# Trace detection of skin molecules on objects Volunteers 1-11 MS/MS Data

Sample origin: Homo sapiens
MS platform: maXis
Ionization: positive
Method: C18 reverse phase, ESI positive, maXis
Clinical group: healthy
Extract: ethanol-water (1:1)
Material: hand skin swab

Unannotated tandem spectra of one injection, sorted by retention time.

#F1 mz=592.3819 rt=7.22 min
# LARGE (>10%)
90.9759 / 109.1013 / 173.0723 / 184.8926 / 211.9310 / 221.1347 / 223.1653 / 235.1287 / 236.1611 / 247.1980 / 250.1776 / 272.2953 / 288.9284 / 298.3034 / 304.1508 / 311.2608 / 312.2054 / 321.1561 / 321.2024 / 377.8759 / 378.3347 / 389.4025 / 453.1443 / 485.0944 / 487.3266 / 519.3286 / 537.3582 / 565.2820 / 567.6677 / 581.3826 / 586.3133 / 589.4004 / 589.4478 / 589.8872 / 590.3855 / 592.3761

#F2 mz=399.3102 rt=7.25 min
# LARGE (>10%)
107.0689 / 135.1142 / 142.9484 / 155.1769 / 197.0809 / 240.1012 / 267.0889 / 289.1437 / 289.1494 / 298.2311 / 334.0825 / 338.3419 / 357.1965 / 368.1499 / 369.2422 / 381.7284 / 392.3395 / 397.1893 / 399.3058
# SMALL (<10%)
115.0916 / 149.0181 / 167.0552 / 181.0589 / 341.2455 / 343.2250 / 354.3305 / 370.1944 / 375.2204

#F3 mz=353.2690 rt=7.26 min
# LARGE (>10%)
95.0867 / 97.0963 / 99.0644 / 107.9349 / 111.1153 / 131.0867 / 135.1097 / 136.0592 / 149.1300 / 155.1473 / 156.1373 / 180.9146 / 198.1939 / 268.2671 / 293.1187 / 303.3091 / 308.3134 / 311.1205 / 311.1521 / 311.1942 / 313.1750 / 314.1801 / 315.1831 / 317.2014 / 320.1945 / 321.3114 / 331.1809 / 331.3018 / 331.3366 / 338.3421 / 341.2018 / 349.3133 / 349.7670 / 351.1930 / 351.2415 / 351.3328

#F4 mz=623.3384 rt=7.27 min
# LARGE (>10%)
205.0875 / 233.1688 / 313.1756 / 314.1761 / 317.8039 / 333.1486 / 334.1466 / 365.2101 / 393.8975 / 511.8322 / 545.3964 / 546.3955 / 596.9756 / 601.8498 / 621.3662 / 621.8026
# SMALL (<10%)
251.1727 / 263.0835 / 291.2285 / 295.1926 / 312.2898 / 335.2325 / 336.1508 / 337.1006 / 341.2385 / 397.0577 / 485.2478 / 511.1216 / 525.2968 / 557.5396 / 560.2997 / 582.5919 / 583.3843 / 593.7048 / 620.2612 / 621.7232

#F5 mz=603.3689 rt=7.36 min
# LARGE (>10%)
313.1771 / 314.1794 / 331.1862
# SMALL (<10%)
89.0606 / 100.1203 / 105.0676 / 187.0569 / 200.1023 / 243.1216 / 248.8423 / 312.1479 / 312.2580 / 313.2398 / 314.0670 / 315.1746 / 315.1810 / 317.0028 / 320.1409 / 325.2786 / 326.2478 / 332.1912 / 333.1856 / 347.2382 / 351.1964 / 363.2664 / 389.2728 / 393.2185 / 463.2250 / 476.3120 / 557.6331 / 565.2581 / 568.8669 / 569.3509 / 600.7861 / 601.0201 / 601.3880

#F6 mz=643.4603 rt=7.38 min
# LARGE (>10%)
158.9733 / 199.1386 / 235.0281 / 251.0655 / 251.1916 / 287.1934 / 313.1806 / 314.1833 / 333.1506 / 350.2719 / 353.2661 / 354.2723 / 407.3282 / 416.2718 / 417.2300 / 438.2310 / 441.2296 / 480.3621 / 611.3739 / 624.3941 / 634.2279 / 640.5245 / 641.3625 / 641.5769
# SMALL (<10%)
292.1864 / 298.9256 / 313.8734 / 322.0621 / 360.3160 / 378.3324 / 380.2264 / 406.3694 / 415.2133 / 573.3165 / 640.8718 / 641.4409

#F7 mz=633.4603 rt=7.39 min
# LARGE (>10%)
133.0852 / 158.9657 / 167.2096 / 206.1056 / 225.1127 / 226.9586 / 249.1626 / 250.1839 / 277.1444 / 279.1313 / 299.2007 / 303.9150 / 304.2827 / 314.1871 / 322.2656 / 333.1528 / 334.1519 / 348.1508 / 353.2630 / 354.2859 / 360.3293 / 363.9228 / 369.2348 / 394.3120 / 406.3227 / 407.3202 / 420.3191 / 430.1704 / 502.2975 / 532.3310 / 558.9964 / 602.6893 / 627.2251 / 630.7966 / 631.4362 / 633.4576

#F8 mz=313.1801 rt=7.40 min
# LARGE (>10%)
135.0479 / 136.0509 / 147.0583 / 161.0959 / 162.1284 / 177.0484 / 204.0863 / 240.9374 / 251.1130 / 311.1657 / 313.1777
# SMALL (<10%)
77.0373 / 109.9486 / 122.8659 / 144.8549 / 151.1772 / 161.0565 / 161.1297 / 162.0988 / 163.0973 / 178.0769 / 193.8086 / 199.1921 / 248.2312 / 255.0998 / 261.0842 / 297.2878 / 298.2659 / 311.0927 / 311.2631

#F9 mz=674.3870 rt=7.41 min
# LARGE (>10%)
112.8961 / 123.8577 / 249.0874 / 262.1393 / 272.0733 / 293.1733 / 299.0427 / 299.7344 / 313.1746 / 314.1873 / 324.8559 / 326.6831 / 349.3135 / 366.2754 / 381.2823 / 382.2615 / 384.1929 / 385.1992 / 387.2120 / 402.1508 / 402.1932 / 403.2125 / 410.7636 / 412.3170 / 441.2257 / 470.3414 / 528.2825 / 556.4416 / 584.3746 / 613.4350 / 633.4022 / 648.7659 / 654.3961 / 667.9379 / 672.0563 / 672.5256

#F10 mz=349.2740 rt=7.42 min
# LARGE (>10%)
95.0792 / 151.0968 / 181.8687 / 206.1319 / 207.1697 / 207.2069 / 235.0349 / 235.1202 / 252.2810 / 271.0615 / 277.2081 / 291.1512 / 301.1967 / 302.2020 / 310.0558 / 330.1403 / 331.2144 / 333.1610 / 333.3026 / 342.2174 / 349.2725
# SMALL (<10%)
109.1017 / 316.7384 / 347.0801

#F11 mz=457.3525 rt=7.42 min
# LARGE (>10%)
180.0840 / 455.2735 / 455.3400 / 457.3528
# SMALL (<10%)
129.0577 / 167.0044 / 187.7928 / 188.9939 / 218.1113 / 225.1223 / 253.1568 / 281.0393 / 283.2609 / 284.2559 / 287.1942 / 297.2369 / 309.1320 / 311.1811 / 313.1805 / 313.2087 / 313.2826 / 332.2250 / 349.2734 / 361.2652 / 366.2647 / 367.1941 / 377.0887 / 393.1568 / 393.7881 / 397.9668 / 405.2206 / 419.2689 / 436.2941 / 441.3269 / 452.1598 / 455.4069

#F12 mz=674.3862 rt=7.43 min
# LARGE (>10%)
272.0691 / 313.1734 / 350.1958 / 384.1950 / 385.1983 / 386.2013 / 391.3449 / 406.3172
# SMALL (<10%)
97.1107 / 147.0516 / 166.0881 / 166.1291 / 171.1447 / 175.0961 / 200.8577 / 221.1443 / 235.1568 / 239.0923 / 300.1946 / 312.1853 / 314.1880 / 320.8648 / 329.3638 / 339.1631 / 350.2777 / 384.2573 / 395.2378 / 402.2133 / 527.3972 / 640.8786 / 642.9042 / 644.4432 / 653.6752 / 670.8325 / 671.4855 / 672.3723

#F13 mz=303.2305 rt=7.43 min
# LARGE (>10%)
134.0303 / 283.2676 / 299.1775 / 301.1296 / 301.2416

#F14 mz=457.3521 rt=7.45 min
# LARGE (>10%)
455.3387 / 457.3482
# SMALL (<10%)
99.0606 / 144.0780 / 179.1774 / 191.0745 / 206.1743 / 235.0222 / 239.1749 / 247.0232 / 271.0597 / 283.2570 / 287.2274 / 305.2378 / 313.2679 / 322.2337 / 344.1622 / 348.2550 / 354.9042 / 368.0819 / 374.8629 / 376.3122 / 393.1521 / 395.1461 / 410.3647 / 415.2542 / 419.7855 / 454.9375 / 455.2557 / 455.3788 / 455.4085

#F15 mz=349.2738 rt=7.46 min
# LARGE (>10%)
151.0911 / 161.1272 / 287.1599 / 331.2174 / 347.1869 / 349.2729
# SMALL (<10%)
188.0650

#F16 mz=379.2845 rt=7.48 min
# LARGE (>10%)
140.9558 / 147.9447 / 156.1423 / 186.8940 / 197.0784 / 232.0739 / 243.0908 / 243.9443 / 250.0834 / 290.7909 / 311.1628 / 322.6657 / 327.2332 / 333.2945 / 337.3261 / 338.3351 / 364.7277 / 377.3196 / 377.3660 / 379.2811
# SMALL (<10%)
327.2080

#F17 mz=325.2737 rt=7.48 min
# LARGE (>10%)
110.0800 / 125.1337 / 171.1364 / 268.1499 / 278.1586 / 299.1939 / 309.2882 / 315.2387 / 323.2590 / 325.2701
# SMALL (<10%)
97.9118 / 245.2196 / 321.7090

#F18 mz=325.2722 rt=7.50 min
# LARGE (>10%)
126.0924 / 129.9970 / 151.1530 / 151.9904 / 165.1486 / 188.8680 / 198.9118 / 209.9874 / 261.0718 / 261.9305 / 263.2325 / 287.1940 / 308.3036 / 315.1863 / 323.1774 / 323.2668 / 325.2715
# SMALL (<10%)
97.1048 / 169.0564 / 219.1198 / 272.3222 / 317.1915

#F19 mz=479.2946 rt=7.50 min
# LARGE (>10%)
87.0453 / 155.8594 / 167.0377 / 232.0773 / 235.1232 / 275.1059 / 283.1837 / 283.2574 / 283.2842 / 285.2156 / 286.2679 / 290.9950 / 332.1886 / 337.2025 / 401.2984 / 407.2126 / 411.2078 / 437.1917 / 443.3596 / 463.3249 / 477.3948

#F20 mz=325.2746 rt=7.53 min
# LARGE (>10%)
147.1162 / 165.1663 / 167.1429 / 260.8819 / 286.1834 / 291.1134 / 309.2867 / 317.2017 / 325.2721
# SMALL (<10%)
139.1576 / 197.1874 / 307.2599

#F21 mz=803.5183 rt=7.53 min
# LARGE (>10%)
226.9908 / 283.2604 / 325.2289 / 378.3559 / 483.0121 / 506.9444 / 507.0161 / 565.2969 / 681.1045 / 774.3810 / 784.3307 / 803.5144
# SMALL (<10%)
302.2153 / 320.8678 / 338.2292 / 361.3515 / 376.3353 / 407.3205 / 425.2842 / 443.1748 / 488.8299 / 505.3470 / 530.3006 / 547.2726 / 597.3990 / 667.4190 / 706.9343 / 721.3055 / 752.6846 / 773.5621 / 780.3587 / 793.2176 / 797.1772 / 800.0323 / 802.0025

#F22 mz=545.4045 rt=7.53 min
# LARGE (>10%)
119.1011 / 121.9945 / 175.1536 / 254.9410 / 265.1330 / 283.2771 / 302.8864 / 331.9635 / 367.9713 / 374.9245 / 503.2880 / 513.4042 / 515.3213 / 542.8221 / 542.8592 / 543.3223 / 543.8328 / 545.4007
# SMALL (<10%)
161.1171 / 272.9524 / 294.9230 / 366.3135 / 384.2396 / 408.3246 / 463.2386 / 498.9427 / 514.3149 / 543.3389

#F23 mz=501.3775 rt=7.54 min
# LARGE (>10%)
158.9631 / 175.0797 / 177.1145 / 235.1378 / 325.0563 / 362.9292 / 421.3511 / 457.3325 / 501.3763
# SMALL (<10%)
135.0980 / 214.1458 / 244.1461 / 249.8787 / 250.9079 / 298.9116 / 339.2060 / 355.0723 / 360.9352 / 384.2039 / 387.2507 / 441.3004 / 467.2834 / 472.7724 / 482.3865 / 495.9831 / 498.3024 / 498.3690

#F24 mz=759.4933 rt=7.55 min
# LARGE (>10%)
419.1372 / 743.8645 / 759.4883
# SMALL (<10%)
226.9492 / 269.9962 / 276.8960 / 296.8897 / 311.2958 / 320.1872 / 330.1970 / 350.3361 / 398.8667 / 400.1547 / 406.3380 / 407.3360 / 420.2944 / 428.1883 / 457.3198 / 462.8571 / 489.2646 / 627.4240 / 627.8027 / 649.3529 / 657.5688 / 674.5275 / 690.2904 / 709.4579 / 711.6262 / 718.4175 / 728.3725 / 737.1318 / 753.6168 / 755.9848 / 756.4683 / 757.2849

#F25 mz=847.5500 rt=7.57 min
# LARGE (>10%)
298.9183 / 847.5419
# SMALL (<10%)
159.0658 / 243.9377 / 283.2513 / 284.2648 / 301.7169 / 318.1404 / 325.2072 / 328.0283 / 337.9724 / 406.3167 / 441.2833 / 442.2531 / 452.0099 / 463.9870 / 467.3303 / 475.3009 / 481.8228 / 486.2597 / 502.3146 / 503.3047 / 514.3138 / 524.4805 / 527.1256 / 545.3307 / 553.4888 / 554.9871 / 645.4205 / 735.7495 / 740.2340 / 754.2443 / 783.7887 / 807.3039 / 817.3542 / 845.0659

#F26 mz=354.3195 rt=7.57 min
# LARGE (>10%)
83.0939 / 95.0827 / 98.0494 / 109.0992 / 117.0758 / 121.0777 / 131.0919 / 132.0866 / 143.0934 / 216.9312 / 226.1072 / 226.9513 / 238.7992 / 273.2245 / 295.2845 / 296.1327 / 307.2000 / 312.3210 / 313.1828 / 313.2990 / 331.1696 / 331.3018 / 336.3327 / 338.3471 / 339.2899 / 352.2424 / 352.3452 / 354.3167

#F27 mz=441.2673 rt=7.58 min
# LARGE (>10%)
107.0831 / 155.1768 / 187.0988 / 259.0502 / 271.1246 / 296.3038 / 311.2640 / 322.2098 / 323.2191 / 325.2210 / 325.2640 / 348.3248 / 367.3336 / 382.2841 / 389.0371 / 399.3511 / 416.8192 / 419.2835 / 434.4954 / 438.7801 / 439.2908 / 439.3265 / 439.6888 / 441.2641
# SMALL (<10%)
359.8211 / 385.1008 / 424.0250 / 431.7470

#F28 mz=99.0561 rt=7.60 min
# LARGE (>10%)
99.0548

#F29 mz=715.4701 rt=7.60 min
# LARGE (>10%)
89.0606 / 102.0659 / 158.9655 / 181.1819 / 222.9067 / 226.9483 / 288.9146 / 313.2075 / 326.2297 / 329.1964 / 337.1028 / 344.9035 / 353.2156 / 361.2675 / 388.8018 / 393.1316 / 407.3368 / 419.2469 / 425.2956 / 429.2711 / 431.1728 / 472.8543 / 498.9016 / 503.2914 / 529.9102 / 533.7676 / 551.3386 / 569.2985 / 609.4160 / 679.0077 / 684.4395 / 690.0757 / 711.9653

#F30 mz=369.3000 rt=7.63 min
# LARGE (>10%)
147.1134 / 189.2447 / 214.9700 / 252.8804 / 285.1306 / 301.2023 / 324.3177 / 329.2143 / 347.1008 / 350.3059 / 350.3504 / 351.2968 / 351.3602 / 367.2806 / 367.3716 / 367.4326
